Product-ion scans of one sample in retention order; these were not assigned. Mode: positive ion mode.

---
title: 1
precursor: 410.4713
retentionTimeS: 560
mz: [410.4721, 408.4597, 242.2877, 350.1229, 141.9816, 368.9890, 235.0665, 393.3094, 291.2107, 378.3306, 307.9690, 382.9945, 337.9283, 212.2426]
y: [10000, 1016, 884, 854, 742, 712, 671, 579, 569, 569, 529, 529, 518, 285]

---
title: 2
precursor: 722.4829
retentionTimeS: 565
mz: [685.4360, 663.4549, 495.2645, 607.3898, 551.3328, 664.4622, 552.3281, 439.2048, 496.2755, 665.4655, 525.3686, 327.0809, 200.0691, 706.9310, 440.2120, 229.1271, 459.2923, 159.1382, 679.4397, 608.3680, 117.0932, 313.2086, 549.8616, 352.8507, 593.3457, 334.0295, 245.2250, 175.1288, 720.4641, 666.4744, 474.9241, 592.3747, 329.0774, 383.1532, 385.1571, 577.3427]
y: [10000, 9282, 6167, 4883, 4475, 3882, 3286, 2800, 2612, 2426, 2301, 1987, 1877, 1627, 1549, 1533, 1533, 1503, 1487, 1409, 1377, 1377, 1361, 1346, 1346, 1299, 1205, 1158, 1111, 1080, 1064, 1064, 1049, 1049, 1049, 1033]

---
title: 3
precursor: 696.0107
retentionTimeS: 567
mz: [173.1532, 696.0160, 115.1108, 687.4907, 330.2287, 313.1980, 485.3410, 82.9471, 601.4302, 312.3017, 694.4705, 272.1932, 561.3922, 693.4534, 373.2551, 231.1931, 594.6052, 327.2168, 232.2027, 538.9093, 157.1247, 174.1490, 688.0055, 694.0314, 400.7729, 427.3081, 607.4444, 371.2315, 243.1733]
y: [10000, 9834, 3827, 3536, 2887, 2636, 2615, 2530, 2530, 2510, 2385, 2364, 2279, 2176, 2028, 1904, 1904, 1862, 1821, 1821, 1798, 1798, 1798, 1798, 1777, 1777, 1736, 1715, 1674]

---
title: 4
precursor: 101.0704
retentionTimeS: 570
mz: [101.0702, 101.0916, 101.1407]
y: [10000, 922, 344]

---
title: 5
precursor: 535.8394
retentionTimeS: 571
mz: [489.8042, 282.2785, 426.7940, 318.7885, 408.7924, 319.7933, 283.2793, 363.7887, 172.8605, 280.8790, 453.7849, 244.8064, 532.4747, 213.0961, 188.8669, 173.8731, 456.1131, 494.7989, 228.1190, 370.8567, 494.8432, 322.0105, 289.8098, 334.7988, 471.7789, 230.8064, 406.7978, 404.8227, 273.7804, 226.1065, 302.0058, 508.8056, 292.1617, 383.9319, 290.7962, 409.7972]
y: [10000, 7349, 4319, 4292, 3965, 3435, 3408, 3308, 2827, 2727, 2651, 2500, 2450, 2374, 2323, 2247, 2222, 2222, 2122, 2096, 2046, 1945, 1895, 1895, 1843, 1768, 1742, 1718, 1692, 1616, 1616, 1591, 1541, 1541, 1490, 1490]

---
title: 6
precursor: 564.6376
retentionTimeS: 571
mz: [564.6415, 228.1226, 310.3153, 282.2890, 312.3670, 562.6309, 318.7894, 116.0773, 281.2975, 562.4044, 527.1469, 330.8442, 322.0081, 330.8672, 298.3432, 513.0916, 197.0473, 374.8407, 282.0217, 433.2567, 263.1919, 538.8332, 431.0051, 350.0759, 313.3576, 562.8444, 539.7812, 561.3810, 482.9530, 547.9111, 522.0632, 399.9769, 506.0293, 249.0596, 229.1225, 522.9305]
y: [10000, 4893, 1602, 1544, 1544, 1500, 1428, 1385, 1299, 1270, 1125, 1111, 1097, 1097, 1068, 1025, 1010, 995, 967, 952, 895, 880, 866, 851, 837, 808, 779, 765, 750, 750, 736, 721, 721, 707, 693, 649]

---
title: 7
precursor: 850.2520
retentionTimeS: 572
mz: [355.0670, 371.1003, 445.1185, 266.9982, 285.0059, 341.0187, 429.0871, 299.0589, 356.0686, 223.0637, 373.1002, 357.0735, 446.1270, 281.0489, 816.2177, 850.2457, 372.1000, 359.0341, 239.0961, 521.1343, 847.6384, 225.0350, 297.0672, 249.9887, 342.0093, 357.0440, 233.1767, 503.1066, 432.0811, 520.1368, 211.0072, 431.0840, 286.0233, 277.8991, 589.4346, 698.9875]
y: [10000, 6978, 3938, 3259, 2761, 2524, 2402, 2306, 1967, 1771, 1595, 1401, 1371, 1335, 1226, 1093, 1062, 971, 953, 941, 941, 880, 819, 692, 668, 662, 643, 643, 631, 625, 589, 576, 564, 558, 546, 546]

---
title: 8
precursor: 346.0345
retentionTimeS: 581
mz: [228.1201, 217.8597, 274.9272, 226.1110, 226.2128, 262.8718, 216.9186, 344.1765, 322.8997, 264.8523, 230.0879, 343.9292]
y: [10000, 2571, 2494, 2010, 1934, 1781, 1730, 1705, 1680, 1425, 1349, 916]

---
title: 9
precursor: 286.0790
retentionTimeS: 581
mz: [228.1186, 284.3275, 215.8878, 245.8781, 242.0989, 263.8887, 243.8826, 233.8983, 269.1518, 220.8683, 252.8997, 256.8879, 267.2151, 80.9570, 222.8658, 242.2697, 269.2189, 234.8954, 262.8674, 262.0135, 263.2592, 263.1809]
y: [10000, 5176, 3635, 2588, 2448, 2307, 2098, 2028, 1912, 1842, 1725, 1655, 1561, 1515, 1515, 1353, 1235, 1049, 839, 769, 723, 536]

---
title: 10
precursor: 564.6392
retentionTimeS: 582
mz: [564.6412, 310.3089, 228.1231, 282.2810, 236.0135, 322.0102, 507.3297, 187.0282, 203.9681, 309.3301, 357.9916, 515.5020, 140.0670, 151.1074, 357.1447, 495.0510, 179.1923, 410.8409, 324.3307, 381.0149, 562.3928, 562.6340, 330.8527, 561.5839, 309.9079, 309.2201, 561.4193, 528.2708, 361.1606, 300.3245, 491.1538, 525.2567, 548.4962, 295.2271, 563.1298, 539.7792]
y: [10000, 3591, 2061, 1361, 1326, 1241, 1193, 1048, 1048, 1012, 952, 940, 892, 892, 892, 892, 844, 844, 783, 747, 735, 723, 711, 711, 663, 638, 626, 614, 602, 590, 578, 494, 458, 446, 410, 385]

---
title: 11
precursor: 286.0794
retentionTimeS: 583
mz: [228.1206, 261.8934, 80.9470, 229.1251, 263.8951, 244.8840, 235.9003]
y: [10000, 1083, 1042, 895, 804, 636, 570]

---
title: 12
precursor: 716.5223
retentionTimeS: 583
mz: [173.1516, 115.1125, 231.1954, 159.1369, 214.1530, 117.0904, 347.2760, 228.1198, 680.4517, 289.2311, 330.7323, 158.1185, 174.1620, 371.2380, 175.1404, 487.3169, 601.4361, 143.1057, 343.2151, 301.2092, 561.4065, 289.0771, 81.0326, 231.2401, 97.0994, 659.4726, 592.4149, 231.1084, 660.4980, 234.1712, 712.8115, 307.2536, 319.7698, 101.0914]
y: [10000, 4785, 3777, 2830, 2505, 2385, 2252, 2178, 2103, 1823, 1808, 1704, 1704, 1689, 1674, 1659, 1659, 1615, 1482, 1466, 1466, 1407, 1393, 1318, 1289, 1274, 1260, 1185, 1185, 1155, 1155, 1141, 1141, 1082]

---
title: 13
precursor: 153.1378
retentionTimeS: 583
mz: [153.1351, 135.9263, 94.0604, 110.0697, 116.9688]
y: [10000, 3403, 2771, 1235, 422]

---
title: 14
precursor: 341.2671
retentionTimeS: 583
mz: [341.2694, 339.3446, 269.0459, 298.0370, 228.1250, 300.0253, 278.0476, 260.0392, 172.9711, 300.0706, 281.0560, 271.1475, 299.0290]
y: [10000, 3828, 1978, 1703, 1575, 1410, 1227, 1117, 970, 934, 842, 732, 458]

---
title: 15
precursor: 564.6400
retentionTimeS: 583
mz: [564.6418, 228.1167, 561.4026, 393.7780, 233.1104, 320.0277, 493.9910, 372.9706, 322.0179, 280.0358, 337.2393, 147.9187, 298.3338, 435.0146, 562.3796, 359.1224, 404.8457, 539.7766, 329.0062, 281.2901, 389.8377, 197.2273, 281.8364, 373.8218, 293.1689, 365.9750, 526.3439, 301.1151, 507.2553, 356.0076, 530.8281, 532.0064, 481.5081, 357.8606, 562.6208, 491.1536]
y: [10000, 2986, 1521, 1241, 1096, 1006, 995, 939, 928, 817, 817, 794, 794, 783, 750, 739, 716, 716, 671, 626, 582, 559, 559, 537, 526, 526, 526, 515, 515, 503, 503, 459, 447, 380, 358, 336]

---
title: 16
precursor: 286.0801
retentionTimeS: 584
mz: [228.1202, 284.3309, 261.8937, 243.8824, 263.8868, 229.1284, 117.9581, 268.9568, 245.8859, 262.8773, 284.2887, 241.8784, 82.9328, 170.9695, 80.9485, 230.1264, 116.9678, 131.1257, 256.9230, 286.0779, 244.1051]
y: [10000, 3506, 2976, 2346, 1923, 1151, 787, 787, 666, 651, 598, 583, 568, 553, 522, 522, 515, 500, 500, 424, 401]

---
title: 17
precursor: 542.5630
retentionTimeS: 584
mz: [542.5711, 355.2785, 231.9285, 290.2822, 118.9596, 499.9495, 242.0981, 244.1048, 286.0841, 517.0063, 459.2090, 315.1548, 472.0895, 222.8441, 502.7819, 376.9583, 298.3445, 501.3855, 337.1042, 367.2563, 538.6205, 347.0942, 373.4573, 374.2689, 374.1368, 523.4410, 540.5477]
y: [10000, 1001, 857, 753, 640, 576, 560, 544, 536, 529, 424, 416, 376, 368, 368, 352, 344, 296, 256, 216, 192, 160, 144, 136, 120, 104, 96]

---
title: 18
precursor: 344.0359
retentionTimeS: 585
mz: [228.1200, 342.2644, 140.0699, 215.8823, 203.0623, 236.0578, 123.9899, 190.9666, 283.2579, 320.9302, 225.1132, 230.1298]
y: [10000, 2866, 1890, 1401, 1354, 1102, 1071, 977, 834, 819, 662, 567]

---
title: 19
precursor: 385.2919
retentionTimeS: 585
mz: [385.2947, 338.3548, 244.0482, 205.8696, 228.1265, 383.3102, 382.8213]
y: [10000, 1147, 1066, 1049, 1000, 836, 344]

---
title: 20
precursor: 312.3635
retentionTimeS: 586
mz: [312.3623, 310.3130, 228.1284, 294.2415, 116.9677, 219.9776, 239.0176, 291.8774, 228.0770, 143.0669, 229.1184, 309.9066, 310.3789, 268.2678]
y: [10000, 1797, 1732, 904, 883, 850, 839, 839, 806, 643, 610, 468, 240, 229]

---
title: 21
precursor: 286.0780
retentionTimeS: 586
mz: [228.1202, 229.1263, 261.8947, 80.9468, 203.1163, 190.1627, 256.8837, 284.3193, 211.1895, 243.8976, 215.8855, 226.1134, 262.8930, 284.2931, 240.8687, 232.8509, 269.1299, 210.8786, 281.9136, 279.8999]
y: [10000, 3997, 3203, 1764, 1505, 1440, 1246, 1198, 1181, 1165, 1116, 1100, 1068, 1036, 1003, 971, 955, 809, 809, 663]

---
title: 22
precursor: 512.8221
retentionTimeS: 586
mz: [228.1213, 172.8564, 507.8827, 177.0069, 510.5704, 494.8230, 489.7756, 468.3509, 335.1300, 318.7986, 271.2690, 319.7985, 395.1179, 487.9471, 301.2675, 429.0213, 431.0065, 436.4298, 490.9992, 270.1342, 444.1098, 306.8869, 489.8033, 510.5164, 191.8777, 471.3593, 345.1212, 492.8969]
y: [10000, 3738, 3401, 3164, 2727, 2661, 2524, 2357, 2323, 2256, 2189, 2189, 2189, 2155, 2122, 2087, 1919, 1818, 1750, 1650, 1582, 1549, 1448, 1414, 1346, 1279, 1179, 640]

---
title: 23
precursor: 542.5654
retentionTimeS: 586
mz: [542.5690, 159.1371, 293.0656, 144.0813, 228.1236, 298.9673, 267.2695, 270.7340, 540.5605, 184.0724, 354.9829, 457.8886, 256.1134, 290.2758, 296.3362, 224.0889, 466.9168, 315.1927, 375.1841, 288.9786, 261.1271, 447.2991, 519.9687, 540.4315, 539.5957, 320.0110, 521.7470, 127.0801, 540.8964]
y: [10000, 896, 887, 851, 797, 778, 769, 751, 715, 697, 697, 670, 606, 561, 561, 534, 507, 498, 498, 480, 453, 453, 443, 443, 371, 362, 253, 163, 163]

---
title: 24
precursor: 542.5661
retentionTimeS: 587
mz: [542.5696, 162.9860, 205.8626, 76.0731, 226.2107, 410.8961, 276.7758, 80.9466, 287.0081, 382.7643, 508.0682, 261.0731, 456.7817, 151.0939, 383.9800, 503.8738, 520.9432, 215.0301, 523.2708, 505.0170, 539.7526, 414.1179, 541.0275, 523.7646]
y: [10000, 634, 612, 583, 568, 546, 531, 524, 524, 516, 516, 509, 501, 487, 457, 450, 420, 324, 258, 162, 162, 155, 147, 103]

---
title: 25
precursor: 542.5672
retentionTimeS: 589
mz: [542.5687, 228.1184, 290.2853, 300.0442, 206.1516, 204.0710, 371.0024, 307.8883, 540.5658, 257.9791, 227.0383, 352.8459, 460.9557, 483.7031, 450.9048, 424.9881, 453.0925, 219.0675, 308.8611, 535.4218, 366.8213, 363.1252, 493.9913, 501.4828, 538.5155]
y: [10000, 1586, 756, 718, 621, 561, 516, 486, 464, 449, 419, 419, 419, 396, 389, 381, 344, 337, 329, 329, 277, 247, 239, 172, 150]

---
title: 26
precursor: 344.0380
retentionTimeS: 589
mz: [228.1208, 229.1232, 263.0580, 240.1667, 301.1118, 302.0305, 299.9651, 321.9120, 228.0862, 217.0988, 297.8822, 342.2604]
y: [10000, 1183, 1045, 789, 789, 661, 650, 629, 618, 555, 512, 469]

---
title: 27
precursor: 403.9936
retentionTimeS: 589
mz: [228.1185, 80.9468, 229.1253, 287.0923, 166.9906, 140.9026, 286.0797, 129.1284, 248.0865, 173.0065, 232.1590]
y: [10000, 4116, 2681, 2209, 2155, 2045, 1989, 1851, 1492, 1188, 884]

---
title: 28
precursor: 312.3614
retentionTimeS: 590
mz: [312.3627, 228.1254, 310.3438, 117.9665, 82.9450, 285.1663, 284.1894, 183.0798, 267.0105, 201.7836, 307.8353]
y: [10000, 1332, 825, 804, 784, 703, 649, 412, 284, 135, 101]

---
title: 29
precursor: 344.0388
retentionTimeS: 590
mz: [228.1177, 218.0322, 171.9731, 80.9459, 82.9446, 229.1248, 216.9207, 138.9057, 170.9631, 305.2460, 272.0480, 342.2828, 228.8358, 226.9723, 231.9878]
y: [10000, 1431, 1141, 1111, 1111, 1020, 944, 883, 792, 792, 746, 594, 518, 457, 457]

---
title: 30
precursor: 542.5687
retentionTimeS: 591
mz: [542.5646, 229.1196, 290.2760, 228.1208, 501.4049, 540.5327, 225.8733, 225.0469, 115.9608, 314.7778, 453.7379, 461.8951, 189.0701, 319.3190, 405.2280, 457.3340, 300.0181, 509.3310, 327.0530, 499.2726, 520.0654, 191.9444, 328.7417, 184.8871, 538.1694, 531.7511, 539.5927]
y: [10000, 641, 580, 508, 503, 472, 442, 344, 329, 329, 323, 313, 308, 308, 298, 272, 262, 251, 241, 226, 221, 210, 210, 200, 154, 128, 98]

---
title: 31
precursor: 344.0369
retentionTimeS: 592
mz: [228.1179, 226.2678, 229.1121, 80.9447, 216.9420, 284.1930, 249.1177, 342.2523, 228.1801, 342.2835, 300.1474, 295.9822, 226.1027, 201.8716, 226.7553, 178.9062, 90.9748]
y: [10000, 1658, 1337, 1254, 1240, 1184, 1086, 1072, 1031, 1031, 989, 822, 738, 724, 641, 613, 474]

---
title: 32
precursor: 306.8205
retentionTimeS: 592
mz: [305.1546, 305.3055, 165.9225, 305.1948, 239.8997, 302.9943, 212.2384, 287.1278, 248.0804, 249.9208, 138.9031, 263.0608, 305.1026, 148.9376, 280.0483, 282.8968]
y: [10000, 6826, 4761, 4519, 4470, 4326, 4280, 4280, 3989, 3364, 3318, 3318, 3174, 2452, 2404, 2212]

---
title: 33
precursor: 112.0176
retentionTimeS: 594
mz: [102.0534]
y: [10000]

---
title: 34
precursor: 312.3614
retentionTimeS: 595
mz: [312.3623, 80.9472, 310.3208, 255.1543, 229.9832, 123.0792, 228.1247, 233.2248]
y: [10000, 486, 435, 340, 267, 230, 216, 62]

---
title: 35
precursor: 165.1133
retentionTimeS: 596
mz: [124.0848, 165.1102, 148.0924, 107.0603, 147.1156, 108.0604, 125.0831, 149.0681, 96.9208]
y: [10000, 9790, 3020, 2749, 2749, 2507, 2417, 2145, 2114]

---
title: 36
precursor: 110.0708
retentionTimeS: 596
mz: [110.0694, 82.9379, 90.5119, 93.6025]
y: [10000, 839, 413, 350]

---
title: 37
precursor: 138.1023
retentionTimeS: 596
mz: [138.1001, 80.9490, 95.0601, 78.0298]
y: [10000, 3533, 1422, 1320]

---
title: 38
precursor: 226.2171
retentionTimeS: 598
mz: [226.2180, 90.9750, 158.9647, 201.9763, 161.9672, 184.2043, 111.1145, 184.9872, 183.9620, 210.1160, 184.1856, 108.9854, 139.9742, 143.9649, 186.1082, 113.1047, 140.9965, 179.9773, 155.9958, 167.1751, 156.9695, 173.9743, 117.9775, 115.9450, 204.9629, 159.8571]
y: [10000, 6602, 6484, 3179, 2107, 1761, 1499, 1372, 1226, 963, 890, 863, 836, 836, 836, 672, 645, 618, 591, 581, 572, 563, 445, 427, 391, 282]

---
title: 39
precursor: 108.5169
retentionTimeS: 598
mz: [98.0125, 89.0075, 87.0008, 99.9465]
y: [10000, 4314, 3999, 2157]

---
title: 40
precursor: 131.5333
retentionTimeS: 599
mz: [111.0196, 121.9656, 100.0135, 113.9676, 120.9683, 115.9642, 112.0167, 119.9750, 90.9011, 109.0141, 76.9329, 119.0087, 116.9715, 110.0164, 103.9536, 114.9796, 112.9487, 126.9616, 101.9543, 116.8966, 109.9574]
y: [10000, 7134, 3955, 3438, 3396, 2693, 2263, 1676, 1661, 1519, 1404, 1346, 1232, 1118, 1103, 931, 888, 874, 688, 516, 401]

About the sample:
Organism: Homo sapiens
Mass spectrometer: maXis
Preparation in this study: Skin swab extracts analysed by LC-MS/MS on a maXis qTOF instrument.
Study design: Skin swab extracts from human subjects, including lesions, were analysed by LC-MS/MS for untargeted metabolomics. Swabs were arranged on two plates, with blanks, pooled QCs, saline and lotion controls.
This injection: material: skin swab extract
Project: skin swabs
Repository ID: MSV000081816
